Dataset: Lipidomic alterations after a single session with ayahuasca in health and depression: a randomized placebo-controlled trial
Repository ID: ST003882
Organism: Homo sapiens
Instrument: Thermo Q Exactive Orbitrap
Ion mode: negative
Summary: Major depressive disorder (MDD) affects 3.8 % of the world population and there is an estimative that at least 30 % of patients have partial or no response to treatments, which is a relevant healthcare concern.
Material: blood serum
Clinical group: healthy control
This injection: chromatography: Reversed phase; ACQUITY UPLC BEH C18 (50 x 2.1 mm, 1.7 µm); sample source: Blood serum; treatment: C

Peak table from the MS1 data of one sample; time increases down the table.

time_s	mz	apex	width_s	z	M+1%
89	753.1892	1.8e5	4	-	-
89	236.9922	7.4e4	59	-	-
90	233.9783	1.4e5	50	-	-
90	132.8678	8.8e4	26	-	-
91	987.0912	1.1e5	5	-	-
91	817.2016	9.4e4	4	-	-
93	431.1836	2.2e5	5	-	-
93	374.9199	9.9e4	4	-	-
93	499.1714	2.0e5	4	1	31
93	355.1676	8.4e4	3	-	-
93	173.0454	7.2e4	21	-	-
95	234.1025	7.3e4	4	-	-
96	213.1132	6.9e4	12	-	-
96	225.1860	3.4e5	9	1	19
96	225.1130	7.4e4	32	-	-
97	385.9703	1.1e5	57	-	-
98	494.8278	9.1e4	28	-	-
98	274.8793	7.7e4	33	-	-
99	209.9689	4.3e5	53	-	-
99	172.9656	9.2e4	31	-	-
99	287.0446	8.2e4	18	-	-
99	336.8938	9.0e4	17	-	-
100	141.0107	3.7e5	25	-	-
100	334.8964	1.7e5	41	-	-
100	146.9597	1.3e5	3	-	-
100	234.9758	1.1e5	99	-	-
100	572.8048	1.0e5	24	-	-
100	329.1605	8.2e4	125	-	-
101	251.1482	9.9e4	12	-	-
101	289.9085	8.7e4	45	-	-
101	442.2650	7.4e4	22	-	-
101	136.0166	7.4e4	21	-	-
101	220.1189	7.0e4	4	-	-
102	352.9488	1.2e5	30	-	-
102	753.1881	9.7e4	7	-	-
102	293.9456	8.6e4	22	-	-
103	375.8939	1.8e5	64	-	-
103	457.2353	1.6e5	7	-	-
103	146.9599	1.2e5	14	-	-
103	435.8609	1.1e5	63	-	-
103	172.9499	9.2e4	20	-	-
104	332.8838	1.5e5	143	-	-
104	445.3322	7.8e4	10	-	-
106	311.9015	4.1e5	67	-	-
106	130.9921	1.1e5	19	-	-
107	355.9778	4.4e5	51	-	-
107	469.8853	1.5e5	29	-	-
107	433.9550	1.2e5	58	-	-
108	392.9056	3.0e5	65	-	-
108	546.2590	1.4e5	24	1	35
108	365.8886	9.6e4	17	-	-
108	293.8910	3.2e5	62	-	-
108	190.8946	1.3e5	40	-	-
108	512.8383	1.1e5	25	1	40
108	251.2015	1.1e5	7	-	-
108	817.2015	9.8e4	8	-	-
108	442.8665	8.5e4	22	-	-
108	436.8584	7.3e4	5	-	-
109	434.8612	3.8e5	64	-	-
109	256.9194	8.6e4	30	-	-
109	270.8986	8.0e4	28	-	-
109	214.9685	7.4e4	63	-	-
109	406.9360	7.2e4	17	-	-
110	373.8975	1.4e5	26	-	-
110	412.8738	8.4e4	24	-	-
111	315.9271	3.3e5	66	-	-
111	144.0271	1.5e5	4	-	-
111	654.8079	8.9e4	66	-	-
111	172.9507	7.6e4	23	-	-
111	467.3120	1.8e5	7	-	-
111	142.9097	9.1e4	53	-	-
111	265.1480	6.9e4	28	-	-
112	141.0630	2.6e5	6	-	-
112	230.0282	1.8e5	14	-	-
112	396.8763	1.3e5	21	-	-
112	248.0799	7.3e4	7	-	-
113	336.9096	4.5e5	10	-	-
113	414.8869	4.4e5	90	-	-
113	366.9933	7.1e4	4	-	-
114	155.0323	1.1e5	7	-	-
114	560.9370	9.5e4	7	-	-
114	660.8411	8.7e4	4	-	-
114	176.9836	7.6e4	19	-	-
114	263.0125	4.3e5	4	-	-
114	537.0165	4.0e5	3	-	-
114	485.0029	3.6e5	4	-	-
114	500.9701	3.4e5	5	-	-
114	181.0094	2.8e5	6	-	-
114	127.9964	2.7e5	6	-	-
114	496.8898	2.1e5	8	-	-
114	686.9577	1.4e5	3	-	-
114	440.8947	1.3e5	5	-	-
114	508.9358	1.0e5	4	-	-
114	518.8716	9.1e4	6	-	-
114	371.1703	8.2e4	19	-	-
114	374.9198	8.0e4	15	-	-
114	221.0666	7.6e4	49	-	-
114	343.1760	7.1e4	16	-	-
114	426.9329	7.0e4	4	-	-
115	478.9338	4.3e5	7	1	20
115	362.9818	3.8e5	4	-	-
115	463.0120	3.7e5	6	-	-
115	427.0184	3.2e5	4	-	-
115	282.9480	3.1e5	6	-	-
115	118.9696	3.0e5	8	-	-
115	604.9553	2.9e5	4	-	-
115	715.0379	2.9e5	4	-	-
115	280.9788	2.7e5	4	-	-
115	545.0151	2.5e5	4	-	-
115	194.9398	2.4e5	7	-	-
115	582.9190	2.3e5	4	-	-
115	444.9849	2.2e5	4	-	-
115	256.9580	1.9e5	10	-	-
115	129.9759	1.9e5	4	-	-
115	198.9754	1.6e5	6	-	-
115	492.9907	1.6e5	4	-	-
115	301.2173	1.6e5	5	-	-
115	238.9940	1.6e5	7	-	-
115	509.0213	1.6e5	3	-	-
115	582.9732	1.5e5	4	-	-
115	522.8972	1.4e5	4	-	-
115	282.9758	1.3e5	4	-	-
115	446.9546	1.3e5	4	-	-
115	410.9867	1.2e5	4	-	-
115	327.0004	1.1e5	7	-	-
115	283.0286	9.9e4	9	-	-
115	259.1551	9.6e4	8	-	-
115	122.0249	8.8e4	12	-	-
115	344.9302	8.7e4	6	-	-
115	194.9885	8.3e4	10	-	-
115	269.1394	7.9e4	7	-	-
115	322.9483	7.9e4	9	-	-
115	259.1187	7.9e4	38	-	-
116	200.9450	4.3e5	8	-	-
116	255.9601	2.7e5	9	1	26
116	567.0059	1.9e5	4	-	-
116	664.9216	1.6e5	4	-	-
116	364.9511	1.5e5	6	-	-
116	364.9784	1.4e5	3	-	-
116	337.2362	8.8e4	9	-	-
116	537.3465	8.4e4	67	-	-
116	171.0274	8.2e4	6	-	-
116	284.9905	7.4e4	80	-	-
116	431.2283	7.2e4	60	-	-
117	556.8566	1.5e5	10	-	-
117	578.8927	1.4e5	5	-	-
117	300.0097	1.2e5	10	-	-
117	638.8588	1.1e5	6	-	-
117	168.0026	9.4e4	6	-	-
117	277.9425	8.7e4	6	-	-
117	578.8386	7.6e4	4	-	-
117	337.9092	7.2e4	16	-	-
117	183.0047	7.1e4	107	-	-
117	174.0020	1.1e5	7	-	-
117	398.9274	9.7e4	9	-	-
117	474.9080	9.6e4	13	-	-
117	616.8227	8.0e4	4	-	-
118	197.9631	2.9e5	6	-	-
118	231.1753	1.9e5	5	-	-
118	229.1444	7.9e4	24	-	-
120	144.0277	2.3e5	7	-	-
120	387.2025	8.3e4	44	-	-
122	283.1552	7.2e4	25	-	-
123	247.1702	1.6e5	6	-	-
123	271.2281	8.2e4	90	-	-
124	359.2203	1.4e5	7	-	-
124	301.0775	7.6e4	20	-	-
124	172.1061	7.4e4	115	-	-
126	373.2050	7.0e4	7	-	-
127	125.9001	1.0e5	15	-	-
128	146.9599	1.4e5	22	-	-
128	334.9927	8.8e4	27	-	-
129	175.0975	7.8e4	84	-	-
130	129.0194	9.7e4	77	-	-
130	213.1133	7.0e4	69	-	-
131	309.2049	1.4e5	6	-	-
131	323.1896	8.6e4	4	-	-
132	435.8608	1.3e5	74	-	-
132	140.9736	1.1e5	8	-	-
132	172.9656	9.6e4	64	-	-
132	350.8500	7.9e4	16	-	-
132	175.9542	6.9e4	25	-	-
133	274.9718	3.7e5	88	-	-
133	248.0799	1.2e5	10	-	-
133	409.2357	8.4e4	6	-	-
134	285.2072	7.4e4	66	-	-
135	125.9000	7.1e4	11	-	-
136	136.9360	7.9e4	58	-	-
137	330.9017	1.5e5	15	-	-
137	352.9381	1.2e5	7	-	-
137	197.1183	8.1e4	89	-	-
138	158.9889	2.8e5	10	-	-
138	238.9941	1.4e5	7	-	-
139	270.9350	1.4e5	9	-	-
139	430.8607	8.5e4	10	-	-
139	245.1029	7.3e4	41	-	-
140	142.9751	9.1e4	16	-	-
140	408.8792	8.0e4	14	-	-
141	146.9600	1.3e5	10	-	-
141	172.9501	9.2e4	24	-	-
